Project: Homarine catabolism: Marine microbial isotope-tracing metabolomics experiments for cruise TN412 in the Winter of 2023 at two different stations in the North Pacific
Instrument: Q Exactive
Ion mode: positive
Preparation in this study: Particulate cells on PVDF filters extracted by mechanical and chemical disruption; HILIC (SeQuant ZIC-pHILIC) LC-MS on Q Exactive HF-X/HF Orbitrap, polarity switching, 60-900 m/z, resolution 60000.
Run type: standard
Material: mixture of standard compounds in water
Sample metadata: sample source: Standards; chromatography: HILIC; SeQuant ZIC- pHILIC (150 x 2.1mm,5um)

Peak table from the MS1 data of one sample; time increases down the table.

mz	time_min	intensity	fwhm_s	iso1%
122.097	14.21	2.7e4	35	-
77.039	14.23	5.6e4	29	-
200.983	14.23	2.9e4	11	-
351.058	14.26	7.3e4	12	-
354.126	14.26	5.6e4	12	-
625.215	14.26	4.0e4	7	-
413.033	14.26	3.5e4	11	-
95.050	14.28	1.6e5	52	-
357.076	14.28	1.1e5	14	-
250.051	14.28	9.7e4	13	-
370.104	14.28	8.3e4	12	-
335.081	14.28	8.0e4	10	-
373.041	14.28	5.1e4	11	-
357.063	14.28	3.8e4	14	-
529.046	14.28	3.6e4	9	-
383.399	14.28	2.7e4	20	-
77.039	14.29	4.5e4	8	-
411.076	14.29	4.1e4	11	-
397.056	14.29	2.9e4	12	-
379.058	14.32	3.5e4	15	-
433.058	14.32	3.0e4	13	-
392.085	14.32	2.7e4	11	-
333.098	14.34	3.3e4	15	-
383.218	14.34	3.2e4	58	-
160.097	14.37	2.0e5	4	-
136.062	14.37	2.0e5	4	-
127.073	14.37	1.9e5	4	-
69.045	14.37	1.8e5	4	-
140.082	14.37	1.7e5	6	-
76.076	14.37	1.6e5	5	-
89.072	14.37	1.5e5	4	-
64.017	14.37	1.5e5	4	-
109.076	14.37	1.3e5	4	-
100.087	14.37	1.2e5	5	-
141.114	14.37	1.2e5	5	-
111.056	14.37	1.2e5	4	-
236.073	14.37	1.1e5	7	-
102.067	14.37	1.0e5	4	-
113.108	14.37	1.0e5	4	-
126.066	14.37	9.9e4	3	-
91.051	14.37	8.6e4	4	-
99.092	14.37	8.4e4	4	-
60.056	14.37	7.6e4	6	-
100.040	14.37	7.3e4	4	-
102.055	14.37	7.2e4	6	-
122.071	14.37	6.8e4	4	-
89.035	14.37	6.4e4	4	-
144.102	14.37	6.3e4	7	-
128.082	14.37	6.3e4	9	-
84.045	14.37	6.2e4	6	-
112.051	14.37	6.0e4	6	-
101.108	14.37	5.9e4	6	-
132.102	14.37	5.6e4	6	-
138.066	14.37	5.5e4	6	-
292.908	14.37	5.3e4	6	-
123.056	14.37	5.0e4	4	-
157.097	14.37	4.8e4	6	-
131.118	14.37	4.1e4	5	-
125.108	14.37	3.9e4	12	-
71.061	14.37	3.8e4	5	-
128.071	14.37	3.4e4	10	-
165.114	14.37	3.3e4	7	-
140.972	14.37	3.2e4	25	-
114.055	14.37	3.0e4	10	-
130.050	14.37	3.0e4	5	-
113.046	14.37	2.8e4	8	-
427.095	14.38	2.7e4	14	-
105.111	14.43	6.8e4	8	-
60.058	14.46	4.4e4	22	-
305.001	14.49	3.3e4	11	-
202.922	14.51	1.5e5	65	-
82.014	14.56	6.0e4	82	-
100.025	14.56	5.6e4	44	-
194.998	14.57	3.0e4	20	-
77.039	14.59	5.6e4	34	-
214.984	14.66	4.3e4	53	-
96.958	14.71	1.4e5	69	-
194.988	14.71	2.7e4	15	-
94.046	14.74	3.1e4	25	-
136.950	14.76	5.5e4	38	-
60.058	14.76	4.3e4	7	-
178.986	14.78	6.6e4	172	-
188.948	14.78	3.1e4	40	-
374.904	14.79	7.3e4	45	-
134.064	14.79	4.8e4	22	-
335.907	14.79	3.0e4	7	-
162.929	14.81	1.7e5	67	-
418.893	14.81	3.6e4	41	-
197.009	14.81	3.5e4	39	-
275.091	14.81	2.8e4	40	-
297.960	14.82	9.2e4	44	-
329.084	14.82	3.3e4	11	-
324.129	14.82	2.9e4	12	-
362.898	14.84	3.1e4	28	-
351.938	14.85	4.1e4	48	-
257.968	14.85	3.8e4	37	-
60.058	14.85	3.1e4	8	-
256.984	14.87	5.0e4	37	-
273.960	14.89	5.6e4	46	-
233.968	14.89	5.5e4	34	-
288.108	14.89	3.5e4	10	-
274.994	14.89	3.5e4	50	-
280.984	14.89	3.3e4	39	-
296.926	14.90	7.7e4	36	-
218.949	14.90	5.3e4	37	-
130.933	14.92	3.2e4	44	-
236.897	14.92	3.2e4	10	-
274.944	14.93	6.5e4	38	-
378.901	14.93	3.9e4	25	-
340.916	14.93	2.9e4	38	-
375.938	14.95	6.4e4	38	-
140.972	14.95	6.0e4	30	-
219.983	14.95	5.1e4	43	-
140.972	15.00	4.8e4	9	-
160.023	15.01	3.9e4	80	-
60.058	15.03	3.3e4	13	-
196.967	15.03	3.1e4	30	-
77.039	15.06	4.9e4	11	-
180.964	15.06	2.8e4	28	-
204.913	15.07	4.2e4	11	-
156.949	15.07	3.7e4	8	-
358.872	15.07	3.6e4	11	-
217.007	15.09	2.9e4	13	-
284.870	15.12	4.2e4	8	-
180.894	15.12	3.6e4	10	-
199.930	15.12	3.2e4	28	-
183.965	15.14	3.3e4	24	-
289.925	15.15	2.8e4	9	-
95.050	15.17	1.7e5	60	-
100.076	15.17	1.5e5	24	9
354.026	15.17	3.8e4	16	-
262.888	15.18	1.8e5	20	-
244.024	15.18	4.6e4	25	-
202.997	15.20	6.6e4	24	-
297.898	15.20	5.1e4	21	-
371.865	15.20	3.2e4	15	-
382.837	15.21	4.7e4	18	-
366.910	15.21	3.6e4	16	-
396.914	15.21	3.3e4	11	-
60.058	15.23	2.8e4	6	-
137.983	15.24	1.3e5	18	-
455.844	15.24	5.0e4	12	-
240.906	15.24	4.4e4	17	-
235.951	15.24	3.1e4	14	-
276.965	15.24	2.9e4	18	-
252.977	15.26	5.9e4	13	-
260.001	15.26	5.3e4	25	-
446.929	15.26	4.5e4	20	-
251.985	15.26	4.4e4	21	-
450.888	15.26	3.7e4	11	-
248.022	15.26	3.7e4	11	-
460.799	15.26	3.6e4	15	-
422.935	15.26	3.0e4	6	-
133.028	15.28	9.3e4	15	-
257.933	15.28	6.2e4	17	-
195.088	15.28	5.9e4	27	-
246.967	15.28	5.6e4	8	-
292.942	15.28	5.4e4	16	-
453.864	15.28	4.7e4	17	-
448.909	15.28	4.6e4	15	-
236.985	15.28	2.7e4	33	-
278.862	15.28	2.7e4	19	-
150.979	15.29	1.5e5	11	-
192.006	15.29	4.4e4	11	-
427.891	15.29	4.0e4	9	-
268.949	15.29	3.4e4	15	-
186.016	15.31	9.5e4	10	-
98.985	15.31	4.5e4	16	-
356.989	15.31	4.4e4	51	-
122.984	15.32	6.8e4	10	-
332.903	15.34	4.2e4	13	-
430.870	15.34	3.1e4	10	-
310.921	15.35	6.4e4	12	-
451.885	15.35	4.8e4	23	-
456.840	15.35	3.2e4	23	-
458.819	15.35	2.9e4	19	-
212.954	15.37	9.8e4	17	-
218.975	15.37	8.8e4	26	-
77.039	15.38	5.5e4	45	-
228.232	15.38	3.9e4	184	-
348.962	15.40	3.6e4	17	-
275.940	15.42	4.1e4	16	-
86.061	15.45	1.1e5	23	-
86.097	15.45	7.4e4	98	-
358.872	15.45	4.6e4	13	-
239.923	15.45	3.7e4	9	-
224.979	15.46	6.0e4	32	-
240.957	15.46	5.9e4	12	-
280.895	15.46	4.1e4	12	-
204.913	15.46	3.8e4	9	-
354.051	15.46	3.3e4	7	-
222.911	15.46	3.0e4	9	-
353.917	15.48	4.5e4	14	-
223.945	15.48	3.0e4	19	-
294.952	15.54	3.6e4	62	-
373.946	15.56	2.6e4	7	-
115.964	15.59	4.5e4	176	-
338.937	15.59	2.6e4	13	-
278.967	15.62	3.0e4	12	-
240.970	15.64	7.1e4	13	-
275.979	15.64	5.4e4	12	-
412.940	15.64	5.1e4	14	-
407.984	15.64	4.3e4	13	-
197.006	15.64	3.9e4	9	-
414.986	15.64	3.1e4	10	-
434.922	15.65	4.2e4	13	-
356.944	15.65	3.9e4	11	-
334.962	15.65	2.8e4	17	-
262.952	15.65	2.8e4	12	-
234.019	15.70	2.7e4	11	-
399.145	15.71	4.6e4	43	-
166.065	15.73	2.8e4	54	-
203.956	15.75	3.2e4	54	-
62.982	15.76	1.2e5	105	-
120.972	15.78	4.9e4	34	-
202.922	15.79	6.9e4	29	-
193.002	15.79	6.2e4	140	-
165.991	15.81	2.9e4	15	-
162.929	15.83	8.7e4	95	-
277.958	15.83	2.9e4	188	-
60.058	15.84	3.3e4	17	-
122.007	15.86	7.0e4	109	-
186.944	15.86	5.4e4	35	-
311.945	15.86	3.4e4	24	-
375.938	15.87	5.7e4	123	-
340.916	15.87	4.0e4	47	-
168.946	15.87	3.7e4	33	-
418.893	15.87	3.4e4	26	-
96.958	15.89	1.0e5	42	-
374.904	15.91	5.8e4	70	-
378.901	15.91	4.3e4	53	-
406.888	15.91	2.7e4	11	-
296.926	15.94	1.0e5	189	-
136.022	15.94	8.3e4	150	-
144.928	15.94	6.4e4	39	-
362.898	15.94	3.5e4	28	-
136.950	15.94	3.2e4	35	-
251.978	15.95	3.4e4	23	-
112.051	15.97	3.7e4	10	-
351.937	16.02	4.5e4	32	-
139.988	16.06	9.2e4	213	-
81.045	16.11	5.3e4	389	-
64.017	16.11	4.4e4	14	-
278.967	16.11	3.9e4	13	-
293.990	16.11	3.8e4	13	-
60.058	16.11	3.6e4	15	-
330.007	16.11	2.9e4	9	-
356.945	16.11	2.7e4	13	-
215.016	16.14	6.2e4	14	-
236.998	16.18	1.3e5	12	-
258.980	16.18	4.9e4	12	-
334.962	16.18	4.7e4	14	-
354.099	16.22	3.8e4	28	-
100.076	16.24	1.9e5	104	-
72.081	16.24	1.6e5	236	-
112.051	16.24	3.3e4	15	-
84.056	16.24	3.2e4	7	-
112.062	16.25	1.2e5	17	-
96.056	16.25	3.2e4	26	-
159.022	16.25	2.6e4	8	-
96.045	16.27	4.5e4	23	-
73.065	16.29	5.3e4	35	-
60.058	16.29	3.1e4	10	-
97.040	16.30	4.0e4	24	-
94.046	16.32	2.7e4	78	-
74.061	16.33	1.4e5	286	-
77.039	16.35	6.5e4	52	-
60.058	16.38	3.4e4	4	-
149.117	16.47	5.1e4	115	-
73.066	16.49	5.3e4	82	-
112.051	16.49	3.2e4	15	-
195.123	16.49	2.7e4	12	-
60.058	16.52	3.9e4	16	-
415.915	16.52	2.8e4	17	-
339.264	16.54	3.4e4	27	-
142.005	16.57	3.0e4	16	-
60.064	16.60	1.3e5	139	-
129.077	16.60	6.1e4	85	-
282.030	16.60	4.1e4	22	-
139.123	16.60	3.8e4	48	-
117.091	16.60	3.0e4	23	-
256.166	16.60	3.0e4	19	-
324.077	16.62	4.7e4	18	-
140.972	16.65	1.2e5	62	-
297.960	16.66	1.7e5	203	-
128.071	16.68	9.3e4	7	-
343.296	16.69	3.0e4	67	-
180.964	16.76	6.7e4	185	-
146.081	16.76	5.3e4	28	-
60.058	16.76	3.1e4	9	-
218.949	16.77	1.2e5	168	-
300.923	16.77	5.3e4	63	-
140.972	16.79	1.5e5	46	-
135.085	16.79	7.0e4	18	-
360.987	16.79	4.4e4	48	-
185.090	16.80	1.8e5	25	10
269.163	16.80	1.0e5	17	-
177.061	16.80	4.5e4	18	-
128.071	16.82	2.0e5	25	-
207.098	16.83	4.9e4	23	-
97.077	16.83	3.6e4	44	-
283.054	16.86	3.9e4	23	-
145.097	16.88	1.4e5	25	-
205.077	16.88	6.6e4	22	-
175.066	16.90	6.3e4	17	-
305.036	16.90	4.4e4	22	-
142.005	16.90	3.0e4	25	-
207.072	16.91	5.9e4	25	-
155.079	16.91	5.3e4	19	-
227.058	16.91	4.9e4	29	-
215.058	16.91	3.4e4	14	-
293.036	16.91	3.1e4	19	-
122.071	16.91	2.8e4	10	-
90.092	16.93	1.4e5	11	-
159.071	16.95	2.8e4	18	-
82.066	16.99	2.7e4	60	-
90.092	17.12	1.4e5	18	-
112.062	17.12	6.5e4	15	-
129.077	17.12	5.1e4	30	-
100.076	17.15	1.7e5	75	-
269.035	17.18	5.7e4	63	-
87.092	17.18	4.6e4	8	-
104.107	17.18	2.8e4	16	-
160.023	17.20	5.0e4	25	-
233.968	17.21	9.1e4	175	-
273.960	17.21	6.9e4	193	-
77.039	17.21	6.9e4	28	-
257.267	17.21	4.2e4	26	-
164.136	17.21	3.1e4	49	-
256.984	17.23	8.7e4	213	-
274.944	17.23	8.5e4	180	-
259.148	17.23	5.7e4	28	-
324.077	17.24	3.5e4	16	-
142.006	17.29	2.7e4	17	-
257.968	17.32	7.9e4	145	-
179.990	17.34	9.8e4	175	-
312.113	17.34	5.8e4	36	-
159.030	17.34	5.8e4	26	-
338.895	17.34	4.6e4	49	-
177.055	17.34	4.5e4	494	-
383.400	17.34	2.9e4	25	-
178.956	17.34	2.8e4	8	-
100.979	17.34	2.8e4	24	-
160.097	17.35	3.7e4	23	-
382.885	17.35	2.7e4	23	-
142.005	17.37	2.7e4	10	-
196.967	17.38	6.5e4	164	-
129.077	17.40	5.1e4	5	-
142.006	17.43	3.9e4	8	-
112.051	17.44	3.1e4	5	-
77.039	17.54	4.4e4	10	-
112.051	17.66	3.1e4	12	-
77.039	17.68	4.4e4	59	-
199.181	17.69	3.1e4	135	-
360.075	17.76	3.6e4	18	-
274.994	17.77	5.6e4	151	-
96.089	17.82	1.2e5	211	-
142.006	17.83	3.9e4	18	-
300.910	17.86	3.5e4	95	-
90.092	17.91	1.6e5	98	-
221.017	17.94	1.5e5	391	-
140.972	17.94	1.5e5	83	-
142.006	17.94	2.9e4	4	-
195.983	18.01	4.1e4	77	-
214.940	18.01	3.8e4	137	-
419.915	18.02	2.7e4	71	-
199.997	18.05	4.2e4	89	-
278.928	18.07	7.2e4	150	-
112.051	18.07	4.4e4	10	-
294.931	18.11	3.5e4	78	-
142.006	18.13	4.1e4	13	-
338.907	18.16	3.0e4	147	-
215.974	18.29	7.5e4	108	-
112.051	18.30	2.6e4	15	-
100.076	18.38	1.6e5	20	-
142.006	18.44	3.4e4	22	-
219.983	18.47	1.4e5	177	-
200.968	18.47	3.4e4	39	-
280.984	18.49	5.8e4	149	-
130.086	18.57	1.5e5	7	-
156.991	18.58	8.5e4	61	-
112.051	18.58	2.9e4	12	-
193.002	18.61	9.0e4	76	-
186.953	18.65	4.7e4	53	-
189.082	18.69	6.3e4	22	-
166.966	18.69	3.0e4	51	-
84.081	18.71	1.4e5	24	-
178.986	18.71	1.2e5	68	-
229.074	18.71	6.7e4	24	-
77.039	18.71	3.8e4	17	-
169.002	18.71	2.6e4	57	-
84.064	18.72	4.3e4	114	-
194.997	18.72	3.8e4	54	-
214.984	18.72	3.6e4	50	-
139.988	18.74	1.5e5	75	-
207.018	18.74	8.5e4	62	-
180.982	18.74	4.6e4	68	-
297.949	18.74	2.7e4	128	-
363.047	18.74	2.7e4	23	-
207.092	18.75	6.8e4	22	-
